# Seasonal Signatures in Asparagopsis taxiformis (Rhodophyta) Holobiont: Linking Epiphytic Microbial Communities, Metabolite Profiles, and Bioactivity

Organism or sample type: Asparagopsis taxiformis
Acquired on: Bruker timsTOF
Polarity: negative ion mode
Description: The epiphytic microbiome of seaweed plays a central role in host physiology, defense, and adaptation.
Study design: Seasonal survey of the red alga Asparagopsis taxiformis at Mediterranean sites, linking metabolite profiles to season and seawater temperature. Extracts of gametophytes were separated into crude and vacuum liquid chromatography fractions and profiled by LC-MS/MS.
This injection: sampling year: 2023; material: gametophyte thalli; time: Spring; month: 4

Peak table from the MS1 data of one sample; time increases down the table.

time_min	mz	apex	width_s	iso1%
7.06	681.254	1.6e3	6	-
7.06	721.184	1.6e3	6	-
7.15	471.141	1.6e3	6	-
7.17	741.374	1.8e3	5	-
7.19	394.852	1.6e3	13	-
7.19	591.302	1.2e3	7	-
7.22	270.943	1.4e3	16	-
7.22	204.971	1.2e3	14	-
7.26	506.833	1.7e3	13	-
7.26	352.864	1.2e3	5	-
7.27	286.892	1.1e3	7	-
7.29	328.881	1.6e3	24	-
7.31	350.871	2.2e3	53	-
7.31	295.229	1.5e3	5	-
7.34	299.260	1.8e3	7	-
7.34	416.843	1.8e3	33	-
7.38	803.305	1.4e3	9	-
7.46	144.976	1.5e3	9	-
7.50	244.201	1.3e3	19	-
7.50	443.142	1.3e3	16	-
7.66	419.152	2.1e3	20	-
7.70	286.891	1.4e3	24	-
7.73	340.287	2.2e3	4	-
7.75	144.975	1.3e3	11	-
7.84	299.260	2.1e3	5	-
7.84	246.899	1.8e3	71	-
7.85	352.863	1.3e3	18	-
7.98	419.152	1.7e3	19	-
7.98	236.106	1.2e3	8	-
8.05	367.163	1.5e3	7	-
8.21	144.965	1.5e3	44	-
8.36	883.558	1.3e3	31	-
8.57	134.973	2.0e3	86	-
8.57	246.899	1.1e3	12	-
8.65	221.067	1.5e3	20	-
8.67	489.269	2.0e3	69	-
8.68	117.929	2.1e3	141	-
8.70	327.180	2.0e3	30	-
8.70	465.225	1.8e3	41	-
8.70	369.281	1.6e3	41	-
8.70	430.250	1.3e3	42	-
8.72	297.244	1.9e3	75	-
8.72	365.219	1.4e3	15	-
8.74	259.192	1.3e3	12	-
8.76	521.221	1.2e3	25	-
8.78	351.204	1.7e3	20	-
8.82	341.271	2.2e3	5	-
8.89	937.419	1.4e3	9	-
8.91	935.420	1.5e3	12	-
8.95	563.400	1.7e3	5	-
8.99	663.507	1.5e3	6	-
8.99	730.627	1.3e3	5	-
9.01	285.264	2.2e3	30	-
9.01	172.958	2.0e3	63	-
9.01	425.186	1.5e3	14	-
9.03	154.948	2.1e3	66	-
9.03	221.068	1.7e3	46	-
9.03	411.171	1.6e3	22	-
9.05	781.469	2.2e3	33	-
9.05	461.364	1.6e3	6	-
9.08	489.191	1.9e3	86	-
9.08	469.236	1.1e3	7	-
9.10	487.193	2.2e3	82	-
9.10	470.262	1.8e3	63	-
9.10	692.291	1.6e3	28	-
9.12	637.433	2.0e3	10	-
9.12	367.164	1.3e3	26	-
9.22	783.482	2.1e3	12	-
9.28	127.001	1.8e3	47	-
9.28	840.478	1.5e3	23	-
9.28	703.300	1.4e3	11	-
9.28	236.106	1.2e3	14	-
9.31	345.017	1.7e3	20	-
9.31	804.503	1.1e3	8	-
9.33	556.303	2.2e3	22	-
9.33	419.152	1.9e3	50	-
9.33	599.545	1.9e3	14	-
9.33	680.552	1.5e3	27	-
9.33	536.296	1.5e3	14	-
9.33	513.362	1.3e3	12	-
9.33	343.268	1.2e3	10	-
9.33	590.338	1.2e3	19	-
9.36	391.022	2.2e3	29	-
9.36	405.038	2.2e3	19	-
9.36	456.271	2.2e3	26	-
9.36	655.458	1.3e3	14	-
9.38	305.004	2.3e3	22	-
9.38	665.441	2.2e3	6	-
9.38	332.296	1.9e3	26	-
9.38	783.528	1.7e3	10	-
9.46	654.462	1.4e3	14	-
9.48	865.569	1.7e3	12	-
9.59	724.458	1.4e3	9	-
9.59	603.431	1.4e3	9	-
9.62	833.471	2.1e3	9	-
9.62	652.287	1.9e3	7	-
9.62	638.272	1.7e3	7	-
9.64	488.259	1.7e3	9	-
9.64	591.464	1.7e3	14	-
9.73	236.106	1.2e3	26	-
9.76	605.447	2.1e3	7	-
9.76	556.496	1.8e3	7	-
9.81	929.361	2.2e3	8	-
9.84	118.918	1.9e3	54	-
9.84	367.359	1.3e3	10	-
9.84	124.992	1.3e3	14	-
9.87	470.422	2.2e3	13	-
9.90	468.251	1.8e3	8	-
9.90	456.407	1.8e3	15	-
9.97	456.271	2.1e3	13	-
9.97	560.279	1.9e3	9	-
9.97	421.282	1.3e3	20	-
10.03	703.300	2.3e3	18	-
10.06	442.266	1.4e3	35	-
10.20	465.308	2.2e3	101	-
10.20	392.313	1.8e3	61	-
10.23	673.297	1.9e3	12	-
10.23	948.427	1.7e3	23	-
10.32	406.289	1.9e3	71	-
10.32	236.106	1.5e3	26	-
10.35	892.455	1.7e3	7	-
10.35	540.273	1.7e3	19	-
10.38	844.493	1.2e3	36	-
10.41	100.934	1.8e3	145	-
10.44	144.965	1.8e3	172	-
10.47	833.329	1.9e3	24	-
10.47	703.302	1.3e3	7	-
10.50	925.567	1.7e3	8	-
10.50	733.507	1.6e3	12	-
10.50	641.308	1.5e3	8	-
10.50	645.515	1.0e3	22	-
10.52	931.458	2.3e3	6	-
10.52	936.597	2.1e3	8	-
10.52	871.559	1.9e3	6	-
10.52	367.263	1.5e3	16	-
10.55	870.512	1.3e3	21	-
10.58	299.259	1.2e3	21	-
10.58	549.420	1.2e3	10	-
10.61	914.511	1.8e3	28	-
10.61	915.606	1.6e3	9	-
10.61	912.514	1.6e3	13	-
10.63	951.584	1.9e3	7	-
10.63	735.484	1.9e3	10	-
10.63	829.604	1.3e3	28	-
10.66	536.384	1.8e3	53	-
10.69	171.103	1.6e3	72	-
10.72	743.533	2.2e3	9	-
10.72	171.139	1.7e3	32	-
10.72	511.261	1.3e3	49	-
10.72	827.590	1.1e3	15	-
10.75	750.306	1.9e3	13	-
10.75	339.327	1.5e3	17	-
10.75	880.509	1.4e3	17	-
10.75	196.911	1.3e3	14	-
10.78	611.385	2.1e3	42	-
10.78	311.118	2.0e3	93	-
10.82	236.106	1.5e3	44	-
10.82	237.099	1.4e3	39	-
10.85	879.506	2.3e3	31	-
10.85	363.186	1.9e3	85	-
10.85	831.585	1.7e3	8	-
10.85	605.448	1.4e3	20	-
10.85	925.511	1.3e3	15	-
10.88	877.505	1.9e3	28	-
10.88	418.345	1.8e3	46	-
10.88	844.493	1.6e3	15	-
10.88	199.171	1.6e3	69	-
10.88	737.528	1.1e3	13	-
10.88	645.514	1.1e3	9	-
10.91	540.329	1.4e3	18	-
10.94	993.482	2.0e3	28	-
10.94	773.635	1.9e3	44	-
10.94	656.310	1.8e3	13	-
10.94	962.615	1.6e3	7	-
10.94	749.541	1.5e3	14	-
10.94	531.374	1.3e3	31	-
10.97	742.621	2.2e3	15	-
10.97	421.150	2.0e3	92	-
10.97	722.302	1.9e3	13	-
10.97	221.155	1.8e3	112	-
10.97	129.056	1.6e3	56	-
10.97	538.396	1.4e3	18	-
10.97	569.283	1.3e3	11	-
11.00	960.444	2.3e3	15	-
11.00	553.312	2.3e3	84	-
11.00	719.135	2.2e3	11	-
11.00	719.032	2.2e3	11	-
11.00	761.499	2.1e3	13	-
11.00	288.779	2.0e3	38	-
11.00	719.881	2.0e3	13	-
11.00	719.724	2.0e3	11	-
11.00	867.546	2.0e3	75	-
11.00	935.454	2.0e3	7	-
11.00	755.427	2.0e3	28	-
11.00	705.518	2.0e3	12	97
11.00	718.868	2.0e3	9	-
11.00	411.170	1.9e3	121	-
11.00	705.678	1.9e3	13	-
11.00	618.283	1.8e3	9	-
11.00	815.590	1.8e3	34	-
